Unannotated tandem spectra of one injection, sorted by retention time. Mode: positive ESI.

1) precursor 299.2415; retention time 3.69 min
mass_to_charge <- c(81.025, 95.043, 107.045, 109.063, 123.043, 123.079, 126.000, 133.066, 142.089, 268.959)
intensity <- c(47, 95, 33, 41, 23, 43, 100, 25, 22, 30)

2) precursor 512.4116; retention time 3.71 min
mass_to_charge <- c(85.057, 89.016, 104.066, 123.043, 133.050, 169.165, 177.084, 257.227, 327.186, 495.384)
intensity <- c(13, 89, 19, 30, 100, 14, 53, 12, 14, 16)

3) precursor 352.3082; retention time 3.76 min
mass_to_charge <- c(81.024, 95.043, 107.045, 109.061, 123.080, 135.081, 153.095, 174.986, 231.055, 335.279)
intensity <- c(50, 100, 42, 78, 43, 31, 40, 94, 29, 38)

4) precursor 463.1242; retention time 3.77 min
mass_to_charge <- c(167.025, 223.040, 224.041, 225.020, 226.021, 281.033, 284.993, 299.045, 300.046, 301.043)
intensity <- c(9, 52, 10, 78, 15, 10, 13, 100, 27, 15)

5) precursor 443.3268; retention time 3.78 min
mass_to_charge <- c(107.044, 119.047, 123.043, 149.012, 225.020, 380.379, 381.381, 440.336, 441.348, 443.328)
intensity <- c(1, 3, 1, 1, 1, 6, 1, 1, 5, 100)

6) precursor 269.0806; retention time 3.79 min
mass_to_charge <- c(212.004, 213.012, 214.015, 225.014, 226.021, 240.039, 241.047, 242.050, 253.048, 269.081)
intensity <- c(7, 50, 7, 15, 12, 18, 100, 15, 7, 74)

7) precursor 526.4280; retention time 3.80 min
mass_to_charge <- c(89.016, 109.060, 123.042, 133.051, 177.084, 195.093, 239.126, 283.157, 327.188, 328.192)
intensity <- c(58, 5, 9, 100, 36, 6, 8, 11, 43, 5)

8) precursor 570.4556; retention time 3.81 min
mass_to_charge <- c(89.016, 133.050, 134.054, 177.084, 183.184, 221.114, 239.130, 371.215, 379.294, 553.431)
intensity <- c(65, 100, 11, 38, 10, 12, 15, 19, 48, 11)

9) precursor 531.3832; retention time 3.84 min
mass_to_charge <- c(97.057, 114.053, 119.047, 123.043, 151.114, 357.248, 395.157, 443.331, 529.403, 531.384)
intensity <- c(2, 2, 10, 2, 1, 4, 2, 2, 100, 80)

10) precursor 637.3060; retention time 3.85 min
mass_to_charge <- c(147.083, 337.010, 393.076, 469.111, 525.176, 526.180, 581.241, 582.244, 583.247, 637.306)
intensity <- c(7, 30, 38, 7, 40, 11, 100, 32, 6, 27)

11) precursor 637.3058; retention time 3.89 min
mass_to_charge <- c(337.010, 341.198, 393.077, 473.175, 525.177, 581.241, 582.246, 634.458, 635.463, 637.304)
intensity <- c(36, 29, 39, 34, 43, 100, 34, 72, 20, 25)

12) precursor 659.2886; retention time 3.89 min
mass_to_charge <- c(177.082, 341.200, 363.311, 381.324, 495.253, 583.251, 656.355, 656.456, 657.436, 659.289)
intensity <- c(7, 8, 8, 8, 7, 7, 6, 9, 19, 100)

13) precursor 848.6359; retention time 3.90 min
mass_to_charge <- c(89.016, 133.051, 177.083, 329.292, 376.307, 377.308, 495.331, 496.324, 765.536, 848.638)
intensity <- c(78, 100, 60, 19, 83, 21, 66, 25, 24, 37)

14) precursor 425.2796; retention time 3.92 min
mass_to_charge <- c(86.999, 109.062, 121.063, 123.082, 133.029, 148.990, 163.120, 179.079, 380.381, 425.280)
intensity <- c(2, 2, 3, 1, 9, 3, 1, 1, 2, 100)

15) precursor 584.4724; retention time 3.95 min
mass_to_charge <- c(85.056, 89.016, 127.112, 133.050, 177.083, 197.198, 221.114, 368.342, 371.218, 567.446)
intensity <- c(15, 71, 9, 100, 36, 8, 8, 16, 11, 9)

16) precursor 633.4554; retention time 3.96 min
mass_to_charge <- c(105.027, 497.232, 498.235, 581.243, 630.433, 631.304, 631.334, 631.427, 631.492, 633.455)
intensity <- c(4, 40, 12, 7, 5, 4, 5, 29, 7, 100)

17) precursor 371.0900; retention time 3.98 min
mass_to_charge <- c(72.999, 91.013, 266.979, 268.960, 284.992, 285.993, 286.991, 299.046, 303.004, 369.287)
intensity <- c(19, 17, 25, 28, 100, 23, 15, 50, 18, 80)

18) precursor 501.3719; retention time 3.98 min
mass_to_charge <- c(109.061, 137.099, 195.111, 196.113, 237.087, 270.264, 299.044, 498.382, 499.356, 501.373)
intensity <- c(3, 2, 2, 2, 2, 2, 3, 3, 15, 100)

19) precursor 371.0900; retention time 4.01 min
mass_to_charge <- c(243.083, 284.994, 285.998, 299.042, 299.148, 311.221, 312.227, 368.413, 369.287, 369.415)
intensity <- c(17, 32, 11, 15, 40, 73, 12, 100, 79, 38)

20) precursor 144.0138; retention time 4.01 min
mass_to_charge <- c(70.948, 80.005, 111.981, 112.990, 113.997, 114.987, 121.928, 123.928, 126.000, 144.014)
intensity <- c(2, 3, 31, 100, 3, 4, 9, 3, 29, 30)

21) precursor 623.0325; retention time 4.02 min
mass_to_charge <- c(331.941, 393.960, 413.969, 415.963, 455.982, 475.989, 477.983, 540.003, 558.014, 623.032)
intensity <- c(11, 16, 11, 11, 14, 17, 31, 89, 28, 100)

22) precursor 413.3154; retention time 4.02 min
mass_to_charge <- c(123.043, 233.133, 287.146, 299.148, 313.164, 314.169, 355.215, 356.218, 357.220, 413.312)
intensity <- c(6, 6, 8, 5, 16, 4, 100, 28, 4, 9)

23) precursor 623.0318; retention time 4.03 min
mass_to_charge <- c(393.960, 413.969, 415.964, 455.980, 475.989, 477.983, 540.003, 541.006, 558.014, 623.032)
intensity <- c(21, 13, 14, 19, 22, 37, 98, 12, 29, 100)

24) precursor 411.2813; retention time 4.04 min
mass_to_charge <- c(95.043, 123.044, 200.213, 313.165, 355.216, 356.220, 357.223, 366.363, 386.351, 409.169)
intensity <- c(11, 9, 20, 17, 100, 25, 8, 10, 9, 10)

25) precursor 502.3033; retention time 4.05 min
mass_to_charge <- c(121.066, 123.045, 133.063, 144.015, 149.096, 179.076, 445.350, 499.358, 500.361, 502.307)
intensity <- c(3, 5, 4, 6, 3, 3, 3, 100, 56, 11)

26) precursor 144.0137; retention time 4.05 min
mass_to_charge <- c(70.948, 80.004, 111.981, 112.990, 113.993, 121.929, 125.999, 127.004, 131.926, 144.013)
intensity <- c(3, 6, 33, 100, 5, 21, 20, 4, 3, 18)

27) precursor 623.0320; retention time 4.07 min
mass_to_charge <- c(133.051, 393.960, 415.963, 455.980, 475.987, 477.984, 540.002, 541.008, 558.015, 623.031)
intensity <- c(10, 19, 13, 17, 19, 28, 87, 10, 31, 100)

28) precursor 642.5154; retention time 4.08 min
mass_to_charge <- c(89.017, 117.052, 133.050, 284.277, 553.272, 579.261, 639.284, 639.416, 640.292, 640.416)
intensity <- c(55, 32, 100, 36, 28, 31, 76, 29, 46, 32)

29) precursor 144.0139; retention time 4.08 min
mass_to_charge <- c(71.954, 103.914, 111.982, 112.990, 113.981, 113.994, 114.985, 121.928, 126.000, 144.014)
intensity <- c(4, 4, 44, 100, 4, 8, 6, 18, 29, 30)

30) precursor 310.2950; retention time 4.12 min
mass_to_charge <- c(83.042, 93.026, 95.043, 97.059, 107.046, 109.061, 114.052, 135.080, 142.905, 310.293)
intensity <- c(97, 64, 74, 93, 76, 65, 61, 100, 92, 54)

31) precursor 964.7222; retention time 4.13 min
mass_to_charge <- c(89.016, 117.053, 133.050, 177.083, 221.115, 225.236, 313.296, 357.326, 947.695, 964.725)
intensity <- c(59, 14, 100, 58, 12, 11, 20, 13, 12, 62)

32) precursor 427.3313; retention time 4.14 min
mass_to_charge <- c(144.029, 198.197, 200.211, 201.215, 371.211, 380.378, 408.374, 409.390, 425.317, 427.330)
intensity <- c(24, 19, 68, 16, 60, 37, 25, 15, 55, 100)

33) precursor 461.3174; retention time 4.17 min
mass_to_charge <- c(174.986, 181.092, 218.103, 225.021, 268.124, 299.045, 321.189, 335.172, 459.265, 461.318)
intensity <- c(5, 2, 3, 2, 1, 2, 3, 4, 2, 100)

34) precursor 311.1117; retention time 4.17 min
mass_to_charge <- c(81.025, 88.031, 97.022, 102.049, 107.044, 123.041, 142.905, 256.245, 309.149, 311.110)
intensity <- c(11, 11, 17, 10, 15, 13, 100, 44, 10, 29)

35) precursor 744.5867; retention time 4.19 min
mass_to_charge <- c(85.057, 89.016, 117.053, 133.050, 177.083, 221.117, 313.296, 357.324, 727.560, 744.583)
intensity <- c(12, 57, 11, 100, 59, 14, 16, 14, 13, 29)

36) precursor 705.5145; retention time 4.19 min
mass_to_charge <- c(322.147, 705.515)
intensity <- c(1, 100)

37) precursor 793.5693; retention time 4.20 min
mass_to_charge <- c(113.021, 209.164, 354.237, 461.321, 465.312, 705.507, 706.523, 790.526, 791.538, 793.572)
intensity <- c(4, 4, 14, 6, 4, 6, 5, 4, 9, 100)

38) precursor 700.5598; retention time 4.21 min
mass_to_charge <- c(85.058, 89.016, 117.052, 133.050, 177.083, 221.117, 313.295, 683.534, 698.594, 700.561)
intensity <- c(16, 67, 11, 100, 59, 12, 13, 13, 11, 18)

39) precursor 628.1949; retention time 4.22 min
mass_to_charge <- c(223.040, 225.020, 284.992, 299.046, 300.046, 355.058, 356.059, 357.056, 359.016, 371.090)
intensity <- c(50, 27, 42, 57, 15, 100, 36, 21, 28, 21)

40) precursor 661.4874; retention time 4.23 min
mass_to_charge <- c(118.049, 125.060, 184.046, 439.198, 495.261, 496.259, 551.329, 552.327, 659.466, 661.486)
intensity <- c(1, 1, 2, 2, 8, 2, 3, 2, 5, 100)

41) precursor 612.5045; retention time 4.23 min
mass_to_charge <- c(223.040, 225.020, 284.992, 285.992, 299.045, 355.058, 356.059, 357.056, 359.017, 371.090)
intensity <- c(40, 20, 47, 15, 28, 100, 33, 22, 30, 25)

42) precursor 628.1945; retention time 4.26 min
mass_to_charge <- c(223.041, 225.020, 284.992, 299.046, 300.044, 355.058, 356.059, 357.054, 359.017, 371.089)
intensity <- c(55, 25, 47, 60, 23, 100, 26, 26, 30, 22)

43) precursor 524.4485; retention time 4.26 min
mass_to_charge <- c(89.015, 123.040, 123.079, 144.014, 151.079, 179.040, 298.330, 521.259, 522.385, 522.593)
intensity <- c(12, 12, 9, 9, 7, 8, 10, 6, 9, 100)

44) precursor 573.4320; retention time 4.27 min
mass_to_charge <- c(123.042, 237.089, 528.376, 529.383, 570.312, 570.406, 571.303, 571.368, 571.425, 573.432)
intensity <- c(5, 4, 6, 4, 4, 4, 4, 8, 17, 100)

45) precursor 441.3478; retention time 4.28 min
mass_to_charge <- c(141.092, 142.086, 155.038, 181.056, 186.085, 267.103, 438.496, 439.332, 439.499, 441.348)
intensity <- c(9, 4, 4, 3, 3, 3, 39, 7, 28, 100)

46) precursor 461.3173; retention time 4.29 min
mass_to_charge <- c(137.062, 141.094, 195.037, 321.188, 322.193, 335.165, 459.197, 459.283, 459.325, 461.317)
intensity <- c(3, 9, 3, 31, 7, 4, 5, 3, 3, 100)

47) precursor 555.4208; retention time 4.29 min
mass_to_charge <- c(97.024, 181.056, 223.038, 237.093, 251.103, 552.406, 553.274, 553.302, 553.415, 555.422)
intensity <- c(4, 4, 4, 5, 4, 7, 7, 8, 12, 100)

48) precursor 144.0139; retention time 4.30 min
mass_to_charge <- c(70.946, 80.003, 111.981, 112.990, 113.976, 113.994, 121.929, 126.001, 131.924, 144.014)
intensity <- c(4, 5, 30, 100, 4, 7, 23, 30, 4, 23)

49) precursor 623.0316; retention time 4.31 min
mass_to_charge <- c(393.961, 413.968, 415.964, 455.981, 475.986, 477.984, 540.003, 541.005, 558.013, 623.031)
intensity <- c(17, 15, 14, 20, 15, 33, 91, 10, 30, 100)

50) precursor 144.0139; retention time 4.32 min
mass_to_charge <- c(70.947, 98.907, 98.983, 111.982, 112.990, 113.995, 114.984, 121.928, 126.001, 144.014)
intensity <- c(3, 4, 5, 35, 100, 11, 4, 21, 24, 34)

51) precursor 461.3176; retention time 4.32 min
mass_to_charge <- c(123.044, 255.100, 299.048, 311.282, 321.190, 322.192, 335.172, 459.324, 459.370, 461.317)
intensity <- c(3, 3, 4, 5, 15, 6, 4, 6, 6, 100)

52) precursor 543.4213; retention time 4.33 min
mass_to_charge <- c(123.042, 123.079, 153.094, 237.089, 295.138, 540.429, 541.289, 541.330, 541.408, 543.420)
intensity <- c(2, 1, 2, 1, 1, 1, 1, 1, 11, 100)

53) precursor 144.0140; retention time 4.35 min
mass_to_charge <- c(70.946, 85.974, 111.982, 112.990, 113.991, 114.986, 121.930, 126.000, 131.928, 144.014)
intensity <- c(2, 3, 34, 100, 6, 4, 24, 17, 3, 28)

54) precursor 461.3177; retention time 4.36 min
mass_to_charge <- c(108.987, 141.093, 158.976, 321.186, 327.182, 328.188, 335.168, 389.258, 459.371, 461.319)
intensity <- c(13, 6, 7, 7, 100, 12, 7, 9, 8, 58)

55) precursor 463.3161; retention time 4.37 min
mass_to_charge <- c(108.986, 148.990, 158.978, 286.162, 321.191, 327.182, 328.185, 329.182, 460.354, 461.317)
intensity <- c(20, 7, 8, 8, 7, 100, 31, 12, 8, 81)

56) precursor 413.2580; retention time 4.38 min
mass_to_charge <- c(123.003, 188.989, 228.246, 301.125, 355.221, 394.396, 395.402, 410.459, 411.335, 413.258)
intensity <- c(9, 50, 8, 67, 8, 21, 11, 9, 27, 100)

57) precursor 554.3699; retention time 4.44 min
mass_to_charge <- c(89.016, 123.005, 133.051, 251.104, 333.174, 551.354, 551.629, 552.421, 552.626, 554.370)
intensity <- c(15, 8, 13, 7, 6, 10, 12, 8, 9, 100)

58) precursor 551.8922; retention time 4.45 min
mass_to_charge <- c(85.055, 89.016, 159.083, 251.103, 351.163, 410.388, 511.288, 549.242, 549.303, 549.403)
intensity <- c(34, 63, 36, 38, 32, 36, 100, 38, 57, 75)

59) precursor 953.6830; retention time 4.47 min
mass_to_charge <- c(89.014, 133.051, 177.085, 949.730, 950.726, 953.683)
intensity <- c(1, 2, 1, 1, 1, 100)

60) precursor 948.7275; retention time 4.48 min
mass_to_charge <- c(85.056, 89.015, 97.059, 133.050, 177.083, 221.113, 265.144, 385.356, 865.627, 948.721)
intensity <- c(11, 65, 17, 100, 94, 20, 14, 15, 25, 34)

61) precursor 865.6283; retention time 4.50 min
mass_to_charge <- c(89.016, 133.050, 177.083, 202.154, 563.377, 865.628)
intensity <- c(1, 1, 1, 3, 1, 100)

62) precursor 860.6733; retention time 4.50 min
mass_to_charge <- c(89.016, 117.052, 133.050, 134.053, 177.084, 202.155, 221.113, 385.359, 843.645, 860.674)
intensity <- c(58, 17, 100, 11, 54, 66, 14, 11, 17, 50)

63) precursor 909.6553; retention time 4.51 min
mass_to_charge <- c(251.105, 367.163, 427.241, 563.374, 564.373, 821.599, 822.606, 823.602, 907.605, 909.654)
intensity <- c(5, 4, 6, 11, 4, 25, 19, 5, 5, 100)

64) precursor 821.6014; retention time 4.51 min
mass_to_charge <- c(89.015, 133.051, 821.601)
intensity <- c(1, 1, 100)

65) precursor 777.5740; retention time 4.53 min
mass_to_charge <- c(133.051, 777.573)
intensity <- c(1, 100)

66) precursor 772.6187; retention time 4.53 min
mass_to_charge <- c(85.056, 89.016, 111.076, 117.053, 133.050, 177.083, 221.114, 341.327, 755.587, 772.618)
intensity <- c(13, 68, 10, 8, 100, 58, 11, 12, 17, 37)

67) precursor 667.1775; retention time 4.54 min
mass_to_charge <- c(167.025, 225.020, 239.073, 284.992, 299.046, 355.058, 359.017, 360.017, 361.014, 429.080)
intensity <- c(29, 25, 28, 21, 18, 21, 100, 33, 19, 15)

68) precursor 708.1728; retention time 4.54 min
mass_to_charge <- c(223.040, 286.989, 299.047, 301.043, 355.058, 356.058, 357.056, 358.056, 361.015, 708.172)
intensity <- c(13, 11, 11, 18, 14, 20, 31, 19, 17, 100)

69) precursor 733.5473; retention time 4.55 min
mass_to_charge <- c(184.044, 733.547)
intensity <- c(1, 100)

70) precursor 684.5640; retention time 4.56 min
mass_to_charge <- c(85.056, 89.015, 117.054, 133.050, 177.083, 341.327, 355.060, 359.016, 667.539, 684.563)
intensity <- c(12, 65, 10, 100, 56, 15, 12, 12, 20, 18)

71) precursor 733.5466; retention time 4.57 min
mass_to_charge <- c(184.045, 292.283, 310.296, 536.499, 537.504, 554.512, 555.511, 645.489, 731.520, 733.547)
intensity <- c(8, 3, 5, 21, 12, 5, 3, 3, 7, 100)

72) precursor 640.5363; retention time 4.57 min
mass_to_charge <- c(89.016, 133.050, 149.063, 177.063, 177.083, 241.086, 473.289, 487.303, 505.316, 623.510)
intensity <- c(70, 100, 22, 19, 46, 21, 51, 43, 30, 21)

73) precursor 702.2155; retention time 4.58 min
mass_to_charge <- c(167.025, 223.040, 225.020, 284.992, 299.045, 300.048, 355.058, 356.059, 359.016, 360.016)
intensity <- c(20, 44, 20, 29, 67, 20, 100, 31, 46, 19)

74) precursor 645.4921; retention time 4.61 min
mass_to_charge <- c(149.062, 177.062, 209.092, 460.311, 473.286, 474.291, 488.306, 643.488, 643.524, 645.491)
intensity <- c(7, 6, 9, 8, 6, 9, 13, 6, 7, 100)

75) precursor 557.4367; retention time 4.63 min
mass_to_charge <- c(123.042, 123.079, 144.012, 237.094, 257.128, 295.131, 357.137, 555.282, 555.421, 557.437)
intensity <- c(1, 1, 2, 2, 2, 1, 2, 2, 19, 100)

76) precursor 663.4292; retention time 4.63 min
mass_to_charge <- c(359.101, 360.105, 495.261, 527.298, 528.301, 529.299, 551.327, 660.512, 661.517, 663.429)
intensity <- c(22, 6, 18, 100, 24, 8, 7, 34, 12, 29)

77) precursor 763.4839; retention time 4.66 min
mass_to_charge <- c(102.088, 295.096, 309.114, 459.159, 595.291, 627.355, 628.360, 629.357, 761.576, 763.483)
intensity <- c(9, 7, 7, 17, 8, 100, 38, 15, 88, 78)

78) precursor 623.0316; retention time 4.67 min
mass_to_charge <- c(393.963, 413.969, 415.966, 455.980, 475.988, 477.984, 540.004, 541.005, 558.014, 623.032)
intensity <- c(14, 9, 11, 15, 19, 28, 78, 9, 27, 100)

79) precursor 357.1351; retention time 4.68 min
mass_to_charge <- c(81.023, 87.978, 109.061, 123.045, 123.079, 193.094, 209.056, 211.070, 355.274, 357.136)
intensity <- c(3, 6, 4, 3, 5, 4, 3, 4, 5, 100)

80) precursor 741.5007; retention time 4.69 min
mass_to_charge <- c(277.126, 309.155, 495.309, 527.339, 541.318, 559.363, 573.344, 574.348, 587.357, 605.372)
intensity <- c(26, 32, 30, 35, 59, 26, 100, 28, 52, 39)

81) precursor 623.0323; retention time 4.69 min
mass_to_charge <- c(393.960, 413.967, 415.965, 455.980, 475.987, 477.983, 540.003, 541.004, 558.014, 623.033)
intensity <- c(22, 17, 12, 20, 18, 36, 99, 11, 32, 100)

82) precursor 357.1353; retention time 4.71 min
mass_to_charge <- c(87.978, 91.009, 95.043, 109.027, 111.039, 123.043, 354.357, 355.271, 355.362, 357.135)
intensity <- c(5, 3, 4, 3, 4, 4, 3, 8, 4, 100)

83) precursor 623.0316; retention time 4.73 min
mass_to_charge <- c(331.940, 393.962, 413.969, 415.963, 455.979, 475.988, 477.983, 540.003, 558.014, 623.032)
intensity <- c(10, 17, 12, 10, 15, 16, 34, 83, 25, 100)

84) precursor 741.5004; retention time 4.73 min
mass_to_charge <- c(277.125, 309.155, 495.308, 527.335, 541.317, 542.315, 573.346, 574.349, 587.361, 605.373)
intensity <- c(18, 18, 21, 19, 90, 24, 100, 32, 32, 40)

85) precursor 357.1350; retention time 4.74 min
mass_to_charge <- c(79.007, 87.978, 95.043, 97.022, 121.027, 175.080, 209.095, 355.230, 355.269, 357.135)
intensity <- c(3, 10, 5, 4, 3, 3, 3, 3, 10, 100)

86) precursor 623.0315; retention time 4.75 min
mass_to_charge <- c(331.942, 393.959, 413.965, 455.982, 475.988, 477.984, 540.004, 541.004, 558.015, 623.032)
intensity <- c(9, 14, 10, 12, 19, 34, 91, 10, 28, 100)

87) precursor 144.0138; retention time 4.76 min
mass_to_charge <- c(98.984, 111.982, 112.990, 113.993, 114.986, 121.929, 123.925, 125.999, 131.926, 144.016)
intensity <- c(4, 36, 100, 9, 7, 69, 10, 21, 11, 26)

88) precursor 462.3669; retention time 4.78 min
mass_to_charge <- c(332.223, 333.226, 348.256, 350.235, 351.237, 390.267, 391.277, 392.278, 444.355, 462.367)
intensity <- c(13, 4, 5, 6, 1, 2, 7, 3, 2, 100)

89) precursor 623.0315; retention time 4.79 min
mass_to_charge <- c(393.962, 413.969, 415.964, 455.980, 475.986, 477.985, 540.003, 541.007, 558.015, 623.031)
intensity <- c(17, 10, 11, 14, 20, 33, 77, 8, 23, 100)

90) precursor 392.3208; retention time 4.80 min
mass_to_charge <- c(109.062, 124.048, 130.124, 134.061, 135.044, 148.989, 296.277, 320.222, 366.325, 392.321)
intensity <- c(11, 14, 15, 11, 17, 19, 10, 17, 66, 100)

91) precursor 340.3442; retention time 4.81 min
mass_to_charge <- c(74.050, 86.054, 95.046, 102.050, 109.027, 116.067, 135.082, 256.245, 338.327, 340.345)
intensity <- c(2, 2, 2, 3, 2, 3, 3, 3, 3, 100)

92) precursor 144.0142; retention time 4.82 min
mass_to_charge <- c(70.950, 80.003, 111.982, 112.990, 113.993, 114.987, 121.928, 126.001, 131.926, 144.013)
intensity <- c(5, 7, 52, 100, 14, 10, 86, 30, 11, 33)

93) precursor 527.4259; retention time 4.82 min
mass_to_charge <- c(123.041, 137.030, 144.012, 238.232, 250.228, 357.138, 524.600, 525.286, 525.406, 527.424)
intensity <- c(5, 5, 4, 5, 11, 4, 5, 21, 10, 100)

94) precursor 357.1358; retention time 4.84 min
mass_to_charge <- c(87.978, 119.047, 142.905, 144.906, 275.178, 354.361, 355.142, 355.265, 355.366, 357.135)
intensity <- c(18, 6, 72, 5, 6, 8, 73, 6, 15, 100)

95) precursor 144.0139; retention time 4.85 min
mass_to_charge <- c(85.972, 111.982, 112.990, 113.994, 121.929, 122.931, 123.928, 126.000, 131.926, 144.014)
intensity <- c(5, 26, 100, 6, 75, 5, 17, 18, 8, 35)

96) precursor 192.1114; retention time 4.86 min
mass_to_charge <- c(91.011, 109.025, 110.030, 119.011, 120.012, 192.110)
intensity <- c(34, 29, 6, 100, 8, 5)

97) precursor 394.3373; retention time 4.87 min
mass_to_charge <- c(134.061, 135.063, 322.238, 323.244, 324.248, 355.139, 394.337)
intensity <- c(11, 1, 7, 5, 1, 1, 100)

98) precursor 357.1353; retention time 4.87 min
mass_to_charge <- c(87.978, 107.044, 121.064, 142.904, 144.904, 186.157, 354.357, 355.141, 355.364, 357.134)
intensity <- c(7, 5, 5, 46, 12, 7, 15, 48, 10, 100)

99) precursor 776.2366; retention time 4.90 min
mass_to_charge <- c(223.040, 284.992, 299.045, 355.058, 356.058, 357.056, 359.016, 360.017, 371.090, 429.081)
intensity <- c(31, 24, 53, 100, 32, 18, 44, 14, 31, 23)

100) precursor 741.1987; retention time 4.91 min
mass_to_charge <- c(149.012, 167.025, 225.020, 239.073, 299.046, 300.046, 344.964, 355.058, 359.016, 415.029)
intensity <- c(18, 38, 20, 30, 100, 26, 15, 17, 54, 22)

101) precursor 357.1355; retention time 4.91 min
mass_to_charge <- c(123.041, 123.079, 142.904, 186.160, 253.164, 354.360, 355.140, 355.263, 355.364, 357.135)
intensity <- c(9, 9, 29, 9, 7, 45, 52, 17, 43, 100)

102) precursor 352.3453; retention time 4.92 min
mass_to_charge <- c(86.052, 103.036, 123.044, 142.906, 186.160, 200.210, 293.119, 333.140, 350.180, 352.345)
intensity <- c(4, 2, 3, 3, 8, 3, 3, 2, 3, 100)

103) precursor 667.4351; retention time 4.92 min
mass_to_charge <- c(357.139, 457.262, 472.290, 473.293, 474.294, 495.261, 496.264, 552.334, 665.455, 667.434)
intensity <- c(5, 8, 100, 28, 7, 3, 7, 4, 3, 80)

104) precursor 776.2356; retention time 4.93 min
mass_to_charge <- c(223.040, 284.992, 299.046, 300.046, 355.058, 356.058, 357.056, 359.017, 371.090, 429.081)
intensity <- c(35, 28, 58, 16, 100, 32, 19, 50, 28, 20)

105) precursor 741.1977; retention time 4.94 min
mass_to_charge <- c(149.012, 167.025, 225.020, 239.073, 299.045, 300.046, 344.964, 355.057, 359.017, 415.028)
intensity <- c(17, 49, 24, 34, 100, 24, 18, 17, 58, 21)

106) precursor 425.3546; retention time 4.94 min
mass_to_charge <- c(71.037, 81.024, 85.056, 109.025, 127.039, 151.114, 155.038, 156.041, 193.058, 295.131)
intensity <- c(13, 27, 9, 36, 32, 8, 100, 10, 8, 9)

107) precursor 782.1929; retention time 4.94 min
mass_to_charge <- c(122.059, 299.046, 355.058, 356.062, 357.054, 357.135, 360.020, 361.016, 780.640, 782.193)
intensity <- c(15, 23, 26, 24, 39, 27, 17, 19, 20, 100)

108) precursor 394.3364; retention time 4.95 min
mass_to_charge <- c(124.049, 134.061, 279.139, 293.119, 322.240, 323.247, 324.243, 355.139, 379.299, 394.338)
intensity <- c(3, 18, 3, 2, 8, 6, 3, 3, 3, 100)

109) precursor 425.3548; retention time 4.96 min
mass_to_charge <- c(71.037, 81.024, 85.057, 109.025, 124.050, 127.038, 155.039, 156.042, 179.038, 385.164)
intensity <- c(20, 44, 30, 42, 4, 36, 100, 11, 4, 4)

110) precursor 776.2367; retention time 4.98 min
mass_to_charge <- c(165.080, 166.066, 223.041, 284.994, 299.045, 355.059, 356.058, 359.016, 429.079, 430.082)
intensity <- c(27, 30, 40, 33, 74, 100, 25, 72, 30, 25)

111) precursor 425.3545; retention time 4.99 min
mass_to_charge <- c(71.037, 81.024, 85.057, 109.025, 127.038, 128.043, 155.038, 156.042, 173.051, 237.088)
intensity <- c(16, 26, 15, 40, 38, 3, 100, 5, 7, 6)

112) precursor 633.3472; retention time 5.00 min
mass_to_charge <- c(123.005, 133.050, 209.054, 371.230, 445.174, 447.338, 630.504, 631.457, 631.517, 633.349)
intensity <- c(1, 1, 1, 1, 1, 1, 3, 1, 2, 100)

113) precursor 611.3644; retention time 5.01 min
mass_to_charge <- c(387.103, 443.170, 444.170, 499.235, 500.238, 501.242, 555.301, 556.301, 557.303, 609.342)
intensity <- c(10, 30, 13, 100, 40, 7, 17, 7, 4, 10)

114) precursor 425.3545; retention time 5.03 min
mass_to_charge <- c(71.037, 81.024, 82.029, 85.056, 109.025, 110.027, 127.038, 155.038, 156.042, 173.054)
intensity <- c(10, 22, 3, 10, 31, 2, 29, 100, 8, 4)

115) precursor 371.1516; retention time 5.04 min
mass_to_charge <- c(107.044, 123.006, 135.080, 137.062, 197.051, 237.089, 368.411, 369.291, 369.417, 371.151)
intensity <- c(7, 9, 6, 9, 14, 10, 51, 7, 26, 100)

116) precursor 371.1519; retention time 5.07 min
mass_to_charge <- c(165.020, 181.055, 183.032, 195.113, 209.052, 211.104, 339.203, 368.412, 369.419, 371.153)
intensity <- c(4, 5, 6, 5, 5, 5, 5, 36, 24, 100)

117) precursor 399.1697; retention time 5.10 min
mass_to_charge <- c(95.039, 123.041, 137.063, 139.039, 142.904, 160.918, 257.170, 319.211, 320.208, 399.170)
intensity <- c(2, 2, 2, 2, 31, 4, 2, 6, 2, 100)

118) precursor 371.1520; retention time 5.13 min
mass_to_charge <- c(109.060, 137.062, 151.048, 174.985, 209.055, 368.374, 368.415, 369.386, 369.423, 371.153)
intensity <- c(5, 6, 4, 4, 7, 17, 30, 7, 15, 100)

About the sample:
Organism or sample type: Pseudo-nitzschia multistriata
Mass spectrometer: impact HD
Extract: methanol; C18 solid phase extraction
Material: culture supernatant (exometabolome)
Dataset: Pseudo-nitzschia multistriata
MassIVE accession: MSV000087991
